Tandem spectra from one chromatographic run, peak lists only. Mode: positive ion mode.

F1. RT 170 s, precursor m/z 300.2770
300.276 (100)
140.146 (15)
261.184 (11)
260.169 (11)
221.020 (10)
120.088 (10)
180.122 (10)
283.057 (10)
107.053 (10)
262.179 (10)
141.156 (9)
237.054 (9)
283.183 (9)
197.088 (9)
259.082 (9)
167.081 (9)
223.087 (9)
239.087 (9)
250.089 (9)
298.176 (8)
102.979 (8)
123.119 (8)
169.086 (8)
216.101 (8)
263.157 (8)
280.232 (8)
221.112 (8)
265.148 (8)

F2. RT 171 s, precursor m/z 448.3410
448.341 (100)
430.332 (22)
223.174 (14)
242.933 (14)
446.213 (13)
428.310 (12)
354.834 (12)
412.325 (12)
136.111 (12)
215.148 (11)
162.100 (11)
177.150 (11)
208.176 (11)
291.162 (11)
319.248 (10)
361.213 (10)
216.066 (10)
178.158 (10)
307.188 (10)
343.215 (10)
445.324 (10)
344.116 (10)
445.744 (10)
177.127 (10)
191.064 (10)
195.035 (10)
232.058 (10)
255.182 (10)

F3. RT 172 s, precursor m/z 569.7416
569.740 (100)
150.095 (25)
491.700 (20)
307.139 (19)
433.178 (17)
243.092 (15)
567.236 (15)
491.208 (14)
344.086 (14)
566.302 (14)
410.679 (13)
554.203 (12)
120.086 (11)
565.969 (11)
344.133 (11)
542.863 (11)
176.130 (11)
306.147 (11)
548.777 (11)
150.947 (10)
279.101 (10)
377.236 (10)
417.666 (10)
240.066 (10)
418.668 (10)
253.161 (10)
545.486 (10)
309.134 (10)

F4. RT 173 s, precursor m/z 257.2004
257.201 (100)
105.069 (15)
134.064 (12)
255.157 (9)
103.062 (6)
138.966 (6)
157.100 (6)
227.083 (6)
239.059 (6)
213.103 (6)
237.157 (6)
179.079 (6)
183.115 (6)
104.925 (6)
165.163 (6)
178.947 (6)
109.067 (5)
168.962 (5)
191.078 (5)
200.098 (5)
133.100 (5)
139.088 (5)
174.134 (5)
129.070 (5)
130.062 (5)
179.101 (5)
247.133 (5)
255.106 (5)

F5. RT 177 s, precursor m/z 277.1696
277.170 (100)
105.071 (17)
181.098 (8)
103.053 (6)
275.119 (6)
235.081 (5)
240.103 (5)
136.128 (5)
215.069 (5)
247.239 (5)
235.127 (5)
106.074 (5)
260.117 (5)
157.112 (5)
194.983 (5)
210.979 (5)
107.088 (4)
137.095 (4)
179.079 (4)
211.098 (4)
159.126 (4)
183.064 (4)
187.147 (4)
246.001 (4)
208.076 (4)
218.039 (4)
257.051 (4)
130.162 (4)

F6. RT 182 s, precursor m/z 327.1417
327.143 (100)
285.276 (14)
287.123 (12)
251.165 (11)
189.195 (11)
93.069 (10)
251.124 (10)
179.083 (10)
210.136 (10)
218.098 (10)
289.182 (10)
311.141 (10)
213.073 (10)
147.120 (9)
317.210 (9)
218.975 (9)
293.172 (9)
307.150 (9)
103.049 (9)
144.077 (9)
109.023 (9)
213.121 (9)
255.106 (9)
265.146 (9)
280.049 (9)
303.290 (9)
147.079 (9)
287.054 (9)

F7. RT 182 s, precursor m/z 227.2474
227.248 (100)
225.239 (11)
208.172 (8)
128.138 (8)
203.106 (7)
95.047 (7)
130.167 (7)
211.066 (7)
182.075 (7)
153.091 (6)
175.144 (6)
110.977 (6)
151.074 (6)
153.020 (6)
171.121 (6)
213.098 (6)
172.060 (6)
206.177 (6)
209.157 (6)
101.108 (5)
173.197 (5)
156.143 (5)
165.127 (5)
180.112 (5)
189.105 (5)
205.024 (5)
125.096 (5)
135.124 (5)

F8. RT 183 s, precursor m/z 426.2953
426.298 (100)
255.170 (59)
128.106 (36)
183.150 (29)
227.178 (13)
256.173 (13)
286.206 (11)
423.302 (11)
112.074 (10)
172.135 (10)
129.109 (9)
424.279 (7)
114.101 (7)
219.119 (7)
142.078 (7)
370.211 (7)
110.098 (6)
183.118 (6)
303.190 (6)
364.128 (6)
171.065 (6)
331.167 (6)
343.662 (6)
363.195 (6)
145.102 (6)
195.146 (6)
238.161 (6)
187.107 (6)

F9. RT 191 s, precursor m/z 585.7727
585.774 (100)
227.174 (48)
142.087 (45)
490.214 (15)
499.221 (15)
215.122 (15)
580.788 (15)
150.089 (14)
478.266 (13)
393.662 (12)
492.236 (12)
499.727 (11)
575.215 (11)
576.290 (11)
520.754 (11)
114.091 (11)
528.656 (11)
570.300 (10)
128.120 (10)
459.715 (10)
460.278 (10)
140.105 (10)
583.358 (10)
349.118 (10)
111.046 (9)
287.182 (9)
385.691 (9)
519.257 (9)

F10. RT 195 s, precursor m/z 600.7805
241.191 (100)
598.273 (27)
100.111 (23)
597.775 (17)
600.779 (16)
598.782 (13)
505.226 (8)
599.273 (7)
91.105 (6)
542.700 (5)
429.788 (5)
509.723 (5)
167.084 (5)
593.710 (5)
592.769 (4)
133.098 (4)
229.986 (4)
150.051 (4)
173.087 (4)
238.198 (4)
241.122 (4)
297.193 (4)
329.972 (4)
379.268 (4)
393.134 (4)
54.903 (4)
271.112 (4)
365.185 (4)

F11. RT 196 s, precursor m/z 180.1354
180.137 (100)
135.116 (61)
101.004 (49)
141.957 (39)
163.112 (34)
137.077 (30)
128.071 (27)
119.067 (26)
121.106 (24)
105.070 (21)
107.084 (21)
139.072 (20)
158.048 (20)
127.058 (19)
146.083 (17)
133.073 (16)
145.103 (16)
119.087 (15)
131.040 (15)
159.970 (15)
138.064 (15)
90.001 (15)
140.998 (15)
111.048 (14)
142.064 (14)
152.066 (13)
136.118 (13)
137.133 (13)

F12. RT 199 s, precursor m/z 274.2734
274.273 (100)
194.151 (10)
231.186 (5)
159.075 (5)
129.072 (4)
162.070 (4)
219.043 (4)
213.166 (4)
157.105 (4)
105.072 (3)
147.094 (3)
236.203 (3)
262.747 (3)
119.087 (3)
178.093 (3)
127.079 (3)
236.054 (3)
204.107 (3)
244.033 (3)
272.249 (3)
255.188 (3)
138.971 (3)
146.066 (3)
227.128 (3)
247.042 (3)
272.287 (3)
185.130 (3)
190.122 (3)

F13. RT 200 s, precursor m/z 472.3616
472.362 (100)
470.187 (15)
364.835 (13)
350.178 (11)
378.106 (11)
218.122 (11)
450.755 (11)
157.109 (10)
290.202 (10)
379.249 (10)
393.246 (10)
206.108 (9)
458.390 (9)
222.143 (9)
149.058 (9)
201.090 (9)
296.213 (9)
397.232 (9)
398.057 (9)
135.080 (9)
309.131 (9)
361.266 (9)
391.211 (9)
386.203 (9)
469.261 (9)
212.114 (9)
235.109 (9)
311.153 (9)

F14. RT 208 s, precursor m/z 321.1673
321.167 (100)
245.076 (25)
319.197 (21)
277.137 (12)
303.234 (12)
235.095 (11)
319.226 (11)
319.151 (8)
209.145 (8)
162.973 (7)
193.125 (7)
304.237 (7)
200.118 (7)
197.133 (6)
301.252 (6)
251.044 (6)
166.046 (6)
210.058 (6)
277.093 (6)
285.142 (6)
117.069 (6)
306.129 (6)
174.152 (6)
287.168 (6)
127.110 (6)
286.235 (6)
263.153 (6)
242.151 (6)

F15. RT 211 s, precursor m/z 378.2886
378.290 (100)
148.114 (14)
134.095 (7)
149.117 (7)
375.220 (7)
375.255 (6)
177.095 (5)
265.207 (5)
328.149 (5)
328.211 (5)
336.130 (5)
321.196 (4)
142.938 (4)
205.012 (4)
114.135 (4)
314.377 (4)
109.062 (4)
304.168 (4)
321.114 (4)
157.084 (4)
190.130 (4)
189.115 (4)
161.101 (4)
167.066 (4)
219.806 (4)
262.182 (4)
330.172 (4)
343.230 (4)

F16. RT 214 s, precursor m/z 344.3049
344.304 (100)
342.139 (29)
114.128 (14)
342.332 (10)
302.203 (10)
161.138 (8)
274.109 (8)
163.049 (8)
159.114 (8)
317.256 (8)
102.056 (8)
243.023 (8)
303.110 (8)
147.079 (7)
165.060 (7)
185.125 (7)
139.072 (7)
149.060 (7)
205.029 (7)
95.083 (7)
329.249 (7)
303.158 (7)
245.204 (7)
272.119 (7)
297.128 (7)
309.120 (7)
330.178 (7)
112.038 (6)

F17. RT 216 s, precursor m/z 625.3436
625.341 (100)
597.346 (20)
608.344 (16)
607.334 (14)
140.071 (12)
346.119 (12)
598.356 (11)
252.230 (11)
196.059 (11)
623.384 (10)
259.094 (9)
245.194 (9)
623.304 (9)
222.222 (9)
263.199 (8)
453.708 (8)
609.344 (8)
541.755 (8)
438.042 (7)
521.279 (7)
222.247 (7)
121.065 (7)
292.093 (7)
167.071 (7)
460.183 (7)
581.340 (7)
310.262 (7)
329.116 (7)

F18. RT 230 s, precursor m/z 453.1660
453.168 (100)
345.134 (15)
451.212 (10)
295.956 (8)
435.223 (8)
307.115 (8)
258.157 (8)
233.078 (7)
268.156 (7)
410.247 (7)
451.324 (7)
201.127 (7)
353.142 (7)
407.274 (7)
305.983 (7)
338.132 (7)
136.072 (7)
407.102 (7)
141.093 (6)
323.236 (6)
436.259 (6)
392.222 (6)
413.204 (6)
136.979 (6)
266.099 (6)
231.071 (6)
386.191 (6)
450.771 (6)

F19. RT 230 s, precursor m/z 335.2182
335.218 (100)
333.205 (32)
319.222 (13)
333.169 (12)
211.109 (12)
245.197 (9)
119.087 (9)
136.116 (9)
316.179 (9)
175.112 (9)
180.997 (9)
183.043 (9)
205.118 (9)
317.209 (9)
261.709 (8)
249.155 (8)
173.140 (8)
121.028 (8)
151.081 (8)
105.067 (8)
151.106 (8)
286.909 (8)
317.951 (8)
320.216 (8)
129.090 (8)
224.088 (8)
64.899 (7)
243.051 (7)

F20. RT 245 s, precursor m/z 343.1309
343.130 (100)
299.165 (17)
341.270 (16)
273.053 (15)
275.044 (15)
300.161 (15)
320.197 (15)
335.673 (13)
118.098 (13)
210.073 (12)
340.195 (12)
135.117 (12)
314.169 (12)
333.165 (11)
157.983 (10)
237.033 (10)
195.076 (10)
131.085 (10)
335.169 (10)
166.049 (10)
203.105 (10)
169.024 (9)
267.093 (9)
327.229 (9)
111.006 (9)
186.111 (9)
204.952 (9)
301.071 (9)

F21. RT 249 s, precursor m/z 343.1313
343.133 (100)
341.264 (15)
266.129 (11)
341.298 (8)
263.065 (8)
201.062 (7)
298.113 (7)
239.191 (6)
255.093 (6)
239.099 (6)
105.067 (6)
170.999 (6)
285.232 (6)
299.115 (6)
299.165 (6)
97.066 (6)
263.121 (6)
320.170 (6)
327.206 (6)
341.204 (6)
207.089 (6)
201.087 (5)
207.118 (5)
261.062 (5)
284.047 (5)
295.156 (5)
326.202 (5)
341.155 (5)

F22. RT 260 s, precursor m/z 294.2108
294.212 (100)
275.197 (42)
160.132 (23)
141.983 (10)
241.063 (9)
170.105 (9)
137.056 (9)
224.207 (9)
282.249 (9)
139.081 (9)
172.938 (8)
255.179 (8)
126.978 (8)
215.189 (8)
136.114 (8)
253.259 (8)
277.225 (8)
277.254 (8)
121.023 (8)
161.133 (8)
179.069 (8)
253.208 (8)
291.187 (8)
252.066 (8)
279.232 (8)
145.097 (7)
173.090 (7)
214.003 (7)

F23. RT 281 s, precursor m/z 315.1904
315.191 (100)
235.098 (17)
313.183 (13)
253.116 (9)
267.235 (9)
185.106 (8)
310.185 (8)
268.240 (7)
132.129 (6)
171.082 (6)
307.241 (6)
238.122 (6)
199.156 (6)
285.118 (6)
253.015 (6)
286.727 (6)
146.130 (6)
269.872 (6)
95.088 (6)
167.069 (5)
243.042 (5)
157.024 (5)
199.044 (5)
209.191 (5)
260.108 (5)
157.984 (5)
291.944 (5)
137.130 (5)

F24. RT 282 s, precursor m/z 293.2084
293.208 (100)
291.194 (91)
160.134 (15)
275.198 (13)
249.188 (8)
253.216 (7)
273.217 (7)
291.158 (7)
276.202 (5)
277.229 (4)
243.064 (4)
152.061 (4)
186.147 (4)
223.100 (3)
149.092 (3)
183.819 (3)
131.088 (3)
142.125 (3)
182.131 (3)
217.165 (3)
209.155 (3)
271.152 (3)
119.085 (3)
139.049 (3)
156.033 (3)
231.174 (3)
245.104 (3)
287.702 (3)

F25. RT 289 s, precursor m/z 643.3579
357.149 (100)
331.186 (16)
358.152 (14)
333.205 (9)
335.178 (8)
600.115 (8)
404.168 (8)
355.185 (7)
211.068 (7)
299.212 (7)
206.114 (7)
519.299 (6)
356.190 (6)
299.245 (6)
329.167 (6)
360.148 (6)
223.138 (6)
285.209 (6)
326.167 (6)
366.235 (6)
332.193 (6)
363.123 (6)
544.367 (6)
640.885 (6)
530.223 (5)
228.053 (5)
313.169 (5)
416.309 (5)

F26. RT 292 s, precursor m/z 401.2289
296.295 (100)
401.230 (39)
211.066 (22)
355.191 (22)
399.358 (21)
399.314 (18)
274.155 (18)
307.154 (17)
243.126 (14)
356.188 (13)
291.194 (13)
383.219 (13)
358.156 (13)
229.072 (13)
370.207 (12)
292.195 (11)
289.093 (11)
139.074 (11)
373.854 (10)
315.149 (10)
285.149 (10)
217.094 (10)
399.134 (10)
215.245 (9)
259.127 (9)
161.134 (9)
296.186 (9)
332.109 (9)

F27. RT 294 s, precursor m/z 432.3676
432.369 (100)
410.171 (22)
144.102 (20)
351.132 (19)
387.151 (18)
337.169 (12)
326.166 (12)
165.124 (12)
261.236 (12)
280.246 (12)
325.163 (11)
334.100 (11)
401.248 (10)
405.154 (10)
156.037 (10)
415.079 (10)
167.079 (10)
284.134 (10)
229.073 (10)
245.116 (10)
269.980 (10)
331.160 (10)
194.061 (9)
226.954 (9)
242.977 (9)
385.151 (9)
164.104 (9)
213.142 (9)

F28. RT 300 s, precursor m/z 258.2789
258.278 (100)
256.261 (18)
122.098 (11)
157.104 (9)
213.971 (9)
159.074 (8)
218.934 (8)
216.063 (7)
187.229 (7)
215.940 (7)
192.931 (7)
223.129 (7)
251.754 (7)
147.028 (6)
179.989 (6)
158.159 (6)
251.946 (6)
141.090 (6)
186.131 (6)
133.101 (6)
218.110 (6)
238.143 (6)
149.099 (6)
212.205 (6)
211.098 (5)
256.184 (5)
109.102 (5)
181.034 (5)

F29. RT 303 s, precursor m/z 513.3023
513.303 (100)
127.072 (2)
483.337 (2)
286.179 (2)
469.154 (2)
496.343 (2)
298.212 (2)
401.655 (2)
432.963 (2)
162.146 (2)
405.185 (2)
199.038 (2)
212.030 (2)
482.319 (2)
211.984 (2)
236.157 (2)
431.161 (2)
510.785 (2)
337.696 (2)
348.089 (2)
391.249 (2)
467.173 (2)
510.290 (2)
467.301 (2)
101.113 (1)
218.104 (1)
298.238 (1)
357.140 (1)

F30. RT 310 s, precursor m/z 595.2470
309.203 (100)
595.255 (34)
310.206 (27)
307.160 (22)
553.302 (15)
177.125 (15)
509.178 (12)
178.133 (12)
313.174 (11)
292.202 (9)
325.167 (8)
179.136 (8)
429.290 (8)
570.343 (7)
564.782 (7)
241.098 (7)
365.181 (7)
423.249 (6)
215.061 (6)
308.222 (6)
344.223 (6)
235.097 (6)
349.204 (6)
459.723 (6)
510.160 (6)
195.169 (6)
199.066 (6)
217.088 (6)

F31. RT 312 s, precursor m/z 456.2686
456.270 (100)
389.212 (14)
453.294 (12)
453.254 (12)
454.294 (11)
453.179 (8)
213.066 (8)
215.142 (8)
132.905 (7)
445.786 (7)
328.665 (7)
305.113 (7)
307.157 (7)
400.236 (7)
228.028 (7)
269.176 (7)
311.711 (7)
434.106 (7)
445.282 (7)
276.153 (6)
377.279 (6)
141.126 (6)
348.694 (6)
372.208 (6)
217.117 (6)
367.138 (6)
133.050 (6)
454.244 (6)

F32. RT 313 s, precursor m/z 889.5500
889.547 (100)
536.334 (31)
537.334 (10)
885.597 (7)
575.377 (7)
668.273 (7)
819.908 (7)
886.599 (7)
743.777 (7)
585.326 (6)
750.790 (6)
634.672 (6)
209.096 (6)
745.363 (6)
885.455 (6)
831.079 (5)
331.181 (5)
795.359 (5)
270.140 (5)
307.157 (5)
842.293 (5)
887.533 (5)
507.242 (5)
532.162 (5)
729.920 (5)
313.167 (5)
490.246 (5)
599.821 (5)

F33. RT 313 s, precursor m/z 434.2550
434.255 (100)
210.119 (16)
367.196 (13)
351.131 (10)
347.161 (10)
369.137 (10)
306.143 (9)
406.865 (9)
215.177 (9)
325.165 (9)
139.072 (9)
188.102 (9)
209.145 (9)
427.300 (9)
144.080 (8)
431.246 (8)
252.133 (8)
165.091 (8)
244.120 (8)
327.277 (8)
431.758 (8)
432.376 (7)
275.100 (7)
288.184 (7)
374.181 (7)
291.192 (7)
337.023 (7)
378.943 (7)

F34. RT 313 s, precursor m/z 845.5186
845.520 (100)
536.332 (25)
453.293 (10)
537.335 (9)
575.355 (9)
307.157 (8)
588.214 (8)
655.972 (7)
423.294 (7)
294.141 (7)
842.506 (6)
597.343 (6)
843.487 (6)
599.100 (6)
329.080 (6)
297.104 (5)
338.212 (5)
353.273 (5)
458.039 (5)
565.221 (5)
795.960 (5)
808.001 (5)
306.874 (5)
448.884 (5)
841.582 (5)
235.094 (5)
330.092 (5)
625.261 (5)

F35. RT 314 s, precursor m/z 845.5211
845.522 (100)
536.332 (9)
575.358 (8)
842.553 (7)
748.964 (4)
828.413 (4)
354.190 (4)
251.173 (4)
537.341 (3)
575.435 (3)
451.232 (3)
703.304 (3)
698.270 (3)
323.724 (3)
673.691 (3)
307.150 (3)
325.167 (3)
550.204 (3)
581.382 (3)
839.724 (3)
161.060 (3)
843.581 (3)
326.177 (3)
331.203 (2)
375.148 (2)
536.427 (2)
796.117 (2)
653.995 (2)

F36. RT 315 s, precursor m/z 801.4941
801.496 (100)
797.544 (8)
798.563 (6)
537.338 (5)
754.918 (5)
536.350 (4)
690.301 (4)
703.256 (4)
464.253 (4)
737.013 (4)
360.098 (4)
133.089 (4)
644.244 (4)
200.092 (4)
387.071 (4)
155.065 (4)
441.155 (4)
314.176 (4)
417.229 (4)
469.275 (4)
645.326 (3)
316.197 (3)
593.322 (3)
599.675 (3)
759.014 (3)
662.758 (3)
234.191 (3)
449.099 (3)

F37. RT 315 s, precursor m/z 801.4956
801.497 (100)
798.540 (3)
797.556 (2)
799.533 (1)
317.671 (1)
782.591 (1)
431.039 (1)
656.788 (1)
546.351 (1)
261.088 (1)
568.315 (1)
159.111 (1)
381.193 (1)
495.300 (1)
133.098 (1)
235.137 (1)
751.183 (1)
467.178 (1)
645.888 (1)
641.732 (1)
119.082 (1)
426.169 (1)
579.122 (1)
661.396 (1)
515.365 (1)
524.445 (1)
536.349 (1)
793.009 (1)

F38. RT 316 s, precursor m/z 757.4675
757.469 (100)
313.175 (5)
753.521 (4)
441.157 (3)
742.752 (2)
755.437 (2)
614.346 (2)
369.220 (2)
557.394 (2)
754.512 (2)
375.156 (2)
359.219 (2)
443.252 (2)
156.100 (2)
137.049 (2)
155.070 (2)
475.270 (2)
480.268 (2)
216.945 (2)
222.028 (2)
331.181 (2)
421.239 (2)
716.029 (2)
572.455 (2)
727.492 (2)
743.013 (2)
669.477 (2)
741.093 (2)

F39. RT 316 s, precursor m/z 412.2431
412.241 (100)
183.033 (21)
409.233 (11)
353.159 (11)
409.736 (11)
371.155 (10)
223.221 (9)
249.117 (8)
410.251 (8)
176.072 (8)
188.104 (7)
133.086 (7)
117.088 (7)
307.170 (7)
166.028 (7)
159.094 (7)
111.042 (6)
135.080 (6)
160.077 (6)
293.200 (6)
301.138 (6)
312.183 (6)
299.242 (6)
410.337 (6)
192.089 (6)
193.083 (6)
308.161 (6)
381.209 (6)

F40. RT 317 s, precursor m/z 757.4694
757.470 (100)
754.508 (2)
753.520 (1)
475.244 (1)
278.221 (1)
736.494 (1)
125.067 (1)
235.744 (1)
421.985 (1)
431.746 (1)
718.401 (1)
201.116 (1)
357.211 (1)
457.277 (1)
740.411 (1)
304.942 (1)
345.202 (1)
463.270 (1)
532.266 (1)
629.878 (1)
422.169 (1)
755.501 (1)
151.076 (1)
259.123 (1)
354.246 (1)
355.168 (1)
441.076 (1)
445.267 (1)

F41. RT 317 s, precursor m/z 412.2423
412.242 (100)
409.231 (11)
325.169 (11)
177.117 (10)
183.035 (10)
371.161 (9)
121.060 (7)
410.229 (6)
233.069 (6)
307.153 (6)
353.158 (5)
201.047 (5)
300.107 (5)
227.131 (5)
383.739 (5)
192.001 (5)
370.050 (5)
285.105 (4)
141.053 (4)
212.039 (4)
409.737 (4)
211.139 (4)
277.096 (4)
165.021 (4)
199.093 (4)
321.121 (4)
259.127 (4)
326.180 (4)

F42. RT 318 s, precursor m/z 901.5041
901.506 (100)
308.161 (19)
575.363 (15)
343.179 (14)
183.031 (13)
613.306 (13)
307.158 (10)
582.724 (9)
898.054 (9)
330.204 (9)
615.392 (9)
658.421 (9)
615.353 (9)
737.365 (8)
369.916 (8)
456.188 (8)
597.340 (8)
593.390 (8)
726.859 (8)
188.080 (7)
352.189 (7)
474.225 (7)
181.117 (7)
619.259 (7)
313.175 (7)
236.120 (7)
315.207 (7)
657.364 (7)

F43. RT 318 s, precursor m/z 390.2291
390.230 (100)
387.721 (18)
387.225 (16)
309.200 (14)
291.194 (13)
307.151 (12)
179.067 (11)
292.187 (11)
193.080 (10)
199.125 (10)
314.169 (10)
310.212 (9)
148.090 (9)
349.172 (9)
373.188 (8)
379.148 (8)
155.085 (8)
313.175 (8)
186.927 (7)
249.155 (7)
167.035 (7)
200.107 (7)
209.044 (7)
239.142 (7)
206.125 (7)
305.155 (7)
341.191 (7)
149.024 (7)

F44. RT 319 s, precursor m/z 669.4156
669.417 (100)
271.154 (4)
307.163 (3)
665.468 (2)
403.276 (2)
462.158 (2)
338.274 (2)
181.053 (2)
335.216 (2)
292.205 (1)
287.141 (1)
299.886 (1)
347.176 (1)
399.225 (1)
402.229 (1)
519.249 (1)
131.069 (1)
314.176 (1)
481.181 (1)
666.348 (1)
254.169 (1)
313.178 (1)
384.132 (1)
401.224 (1)
531.153 (1)
183.027 (1)
651.337 (1)
606.336 (1)

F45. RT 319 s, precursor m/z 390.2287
390.228 (100)
149.025 (23)
387.720 (21)
349.183 (16)
179.070 (13)
291.194 (12)
292.193 (12)
310.201 (11)
309.208 (10)
233.075 (10)
331.170 (10)
325.169 (8)
328.939 (8)
334.708 (8)
205.081 (8)
242.289 (8)
387.227 (8)
307.156 (8)
197.049 (8)
165.091 (7)
180.074 (7)
192.069 (7)
194.121 (7)
329.167 (7)
207.112 (7)
175.075 (7)
234.194 (7)
296.100 (7)

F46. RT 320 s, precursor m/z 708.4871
708.488 (100)
177.114 (13)
691.451 (11)
233.197 (11)
277.218 (10)
278.229 (10)
147.082 (9)
398.252 (9)
131.069 (9)
441.331 (8)
169.050 (8)
134.965 (8)
178.127 (8)
395.239 (7)
430.003 (7)
165.091 (7)
357.170 (7)
475.356 (7)
202.161 (7)
217.050 (7)
463.263 (7)
344.086 (7)
171.059 (7)
375.211 (7)
279.211 (6)
121.065 (6)
133.084 (6)
247.208 (6)

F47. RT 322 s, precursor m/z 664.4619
664.464 (100)
647.430 (32)
233.189 (29)
133.085 (15)
648.443 (15)
277.213 (13)
309.203 (13)
175.095 (11)
379.200 (9)
361.178 (8)
177.138 (8)
440.253 (7)
305.248 (6)
189.168 (6)
257.132 (6)
379.167 (6)
558.447 (6)
177.109 (6)
234.191 (6)
147.081 (6)
278.220 (6)
271.162 (6)
321.246 (6)
521.269 (6)
281.083 (6)
286.979 (6)
522.351 (6)
450.264 (5)

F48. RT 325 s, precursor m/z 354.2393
354.240 (100)
235.231 (11)
189.132 (10)
339.206 (10)
140.144 (9)
269.101 (8)
224.046 (8)
316.041 (8)
263.218 (8)
175.020 (7)
189.039 (7)
191.067 (7)
290.917 (7)
334.263 (7)
191.182 (7)
252.155 (7)
352.192 (7)
99.086 (7)
332.131 (7)
160.132 (7)
304.168 (7)
192.072 (7)
136.033 (6)
145.095 (6)
324.913 (6)
195.049 (6)
129.983 (6)
269.144 (6)

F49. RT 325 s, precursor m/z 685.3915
685.394 (100)
354.243 (40)
355.239 (10)
290.239 (9)
424.905 (9)
681.384 (9)
394.262 (9)
515.220 (9)
300.217 (9)
641.364 (9)
107.966 (8)
366.906 (8)
339.208 (8)
597.333 (8)
473.397 (8)
301.176 (7)
601.041 (7)
508.125 (7)
568.291 (7)
625.849 (7)
664.076 (7)
233.075 (7)
356.245 (7)
413.265 (7)
327.180 (7)
353.228 (7)
421.964 (7)
515.157 (7)

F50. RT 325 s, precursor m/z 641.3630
641.367 (100)
387.075 (8)
354.251 (8)
590.055 (7)
85.945 (6)
449.716 (6)
531.364 (6)
267.087 (6)
601.090 (6)
395.904 (6)
477.120 (6)
484.206 (6)
210.096 (5)
347.268 (5)
265.259 (5)
277.216 (5)
320.252 (5)
553.468 (5)
599.675 (5)
618.898 (5)
639.248 (5)
343.190 (5)
431.850 (5)
458.311 (5)
471.321 (5)
508.175 (5)
526.211 (5)
567.030 (5)

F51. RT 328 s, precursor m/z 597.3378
597.341 (100)
553.304 (13)
455.244 (7)
269.173 (7)
289.923 (6)
538.873 (6)
459.108 (6)
510.286 (6)
595.323 (6)
587.278 (5)
492.174 (5)
357.204 (5)
387.302 (5)
422.688 (5)
473.224 (5)
215.055 (5)
271.125 (5)
355.239 (5)
402.245 (5)
465.227 (5)
513.068 (5)
554.344 (5)
594.438 (5)
241.159 (5)
498.814 (5)
321.171 (5)
457.315 (5)
551.755 (5)

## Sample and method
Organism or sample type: Cyanobacteria
MS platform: maXis
Preparation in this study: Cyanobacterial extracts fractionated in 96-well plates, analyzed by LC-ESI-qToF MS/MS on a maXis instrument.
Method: LC-ESI-qToF MS/MS, maXis
Study: Cyanobacteria
